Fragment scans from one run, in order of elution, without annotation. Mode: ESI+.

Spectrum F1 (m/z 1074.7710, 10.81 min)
87.043 (56), 99.079 (11), 117.089 (33), 157.102 (18), 175.133 (23), 186.123 (18), 203.132 (30), 233.176 (14), 255.155 (17), 291.216 (14), 313.197 (13), 371.237 (15), 725.830 (12), 853.589 (17), 896.182 (12), 1045.858 (12), 1052.708 (36), 1053.219 (42), 1054.236 (15), 1055.733 (12), 1066.259 (16), 1071.277 (22), 1071.763 (12), 1071.825 (24), 1072.256 (16), 1072.723 (18), 1073.254 (90), 1074.770 (100)

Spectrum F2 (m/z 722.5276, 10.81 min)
81.029 (33), 87.043 (52), 99.078 (19), 117.090 (100), 175.132 (68), 186.124 (49), 215.148 (25), 233.175 (65), 244.167 (34), 267.175 (21), 273.187 (36), 302.209 (31), 325.221 (21), 389.256 (23), 685.431 (43), 686.443 (19)

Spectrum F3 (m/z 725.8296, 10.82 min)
81.029 (3), 87.042 (3), 99.079 (2), 117.089 (7), 175.132 (4), 186.122 (3), 215.143 (3), 233.174 (2), 244.167 (3), 247.830 (2), 273.186 (2), 306.206 (1), 621.418 (1), 685.431 (6), 686.431 (2), 722.528 (1), 723.164 (3), 723.496 (4), 723.837 (10), 724.177 (9), 725.830 (100)

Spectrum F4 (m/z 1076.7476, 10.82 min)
81.031 (3), 87.042 (3), 88.045 (1), 99.079 (1), 101.097 (1), 115.074 (1), 117.089 (1), 175.135 (2), 186.121 (1), 215.147 (1), 233.177 (2), 255.165 (1), 291.214 (2), 313.202 (1), 331.203 (1), 487.308 (1), 737.502 (1), 853.568 (2), 1052.698 (2), 1053.221 (2), 1067.149 (1), 1073.236 (4), 1073.747 (9), 1074.264 (18), 1074.491 (1), 1074.775 (11), 1075.188 (2), 1076.742 (100)

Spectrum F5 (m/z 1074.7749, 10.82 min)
81.030 (11), 87.043 (33), 117.091 (16), 157.102 (20), 175.132 (11), 185.119 (8), 203.129 (15), 291.214 (8), 313.191 (8), 371.245 (7), 389.249 (10), 429.280 (8), 563.371 (9), 621.413 (9), 737.505 (17), 951.670 (7), 1000.677 (10), 1052.725 (11), 1053.245 (9), 1053.718 (8), 1068.732 (8), 1070.799 (7), 1071.775 (9), 1072.310 (13), 1072.803 (12), 1073.246 (51), 1074.767 (100)

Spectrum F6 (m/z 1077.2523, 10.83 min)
87.043 (2), 117.089 (1), 175.132 (1), 183.052 (1), 233.177 (1), 291.217 (1), 389.249 (1), 429.282 (1), 737.521 (1), 1027.708 (1), 1052.728 (1), 1053.222 (1), 1054.227 (1), 1066.291 (1), 1068.686 (1), 1073.171 (1), 1073.247 (5), 1073.757 (5), 1074.129 (1), 1074.268 (17), 1074.453 (1), 1074.628 (1), 1074.768 (16), 1074.958 (1), 1075.275 (12), 1075.591 (1), 1075.721 (20), 1077.249 (100)

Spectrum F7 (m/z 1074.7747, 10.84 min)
81.030 (7), 87.043 (22), 117.089 (30), 157.123 (10), 175.131 (18), 186.124 (7), 200.125 (9), 313.200 (10), 448.298 (6), 475.283 (6), 563.374 (7), 603.402 (7), 679.459 (9), 737.498 (8), 795.538 (9), 797.554 (7), 911.632 (7), 1011.664 (6), 1027.713 (6), 1052.697 (7), 1053.231 (14), 1070.127 (6), 1070.752 (6), 1071.773 (8), 1072.277 (6), 1072.770 (9), 1073.250 (29), 1074.774 (100)

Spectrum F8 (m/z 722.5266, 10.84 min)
81.030 (32), 87.043 (32), 117.089 (100), 175.129 (62), 186.124 (69), 215.146 (69), 233.173 (55), 244.167 (42), 267.176 (27), 273.186 (36), 291.214 (28), 305.869 (23), 313.196 (31), 371.239 (24), 447.292 (29), 612.407 (24), 621.417 (24), 679.458 (26), 685.436 (57)

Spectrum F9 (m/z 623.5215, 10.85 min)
99.077 (2), 101.072 (2), 117.091 (2), 157.103 (2), 175.134 (2), 200.094 (3), 227.182 (2), 235.161 (3), 241.248 (3), 260.249 (2), 261.072 (2), 271.254 (2), 283.256 (2), 311.297 (4), 413.996 (3), 433.380 (3), 483.426 (3), 545.740 (3), 559.265 (2), 559.512 (4), 563.381 (2), 574.370 (2), 620.369 (5), 620.405 (7), 621.334 (4), 621.418 (14), 621.539 (6), 623.524 (100)

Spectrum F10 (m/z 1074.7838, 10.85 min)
81.030 (22), 87.043 (25), 101.099 (10), 117.091 (36), 118.096 (16), 175.131 (34), 186.123 (14), 233.171 (22), 291.216 (11), 371.239 (7), 389.254 (13), 545.370 (10), 563.373 (10), 564.381 (11), 679.465 (10), 680.463 (11), 719.490 (11), 737.490 (15), 795.537 (10), 853.574 (19), 911.630 (10), 1023.677 (9), 1053.210 (15), 1061.823 (8), 1072.297 (22), 1072.820 (12), 1073.266 (30), 1074.773 (100)

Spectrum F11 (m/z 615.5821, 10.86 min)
87.042 (1), 255.222 (1), 283.260 (2), 288.119 (1), 526.651 (1), 559.516 (1), 573.358 (1), 583.398 (1), 611.887 (1), 612.408 (1), 612.899 (1), 613.345 (1), 613.395 (1), 613.531 (1), 615.582 (100)

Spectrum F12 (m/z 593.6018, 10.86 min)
309.330 (16), 310.269 (3), 310.312 (100), 311.315 (24), 327.336 (17), 338.338 (3), 591.419 (3), 593.598 (52)

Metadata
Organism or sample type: Homo sapiens
Instrument: maXis
Study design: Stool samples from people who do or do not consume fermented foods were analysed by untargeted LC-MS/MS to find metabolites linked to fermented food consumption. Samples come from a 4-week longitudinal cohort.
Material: feces
Title: Danone fermentation study
Repository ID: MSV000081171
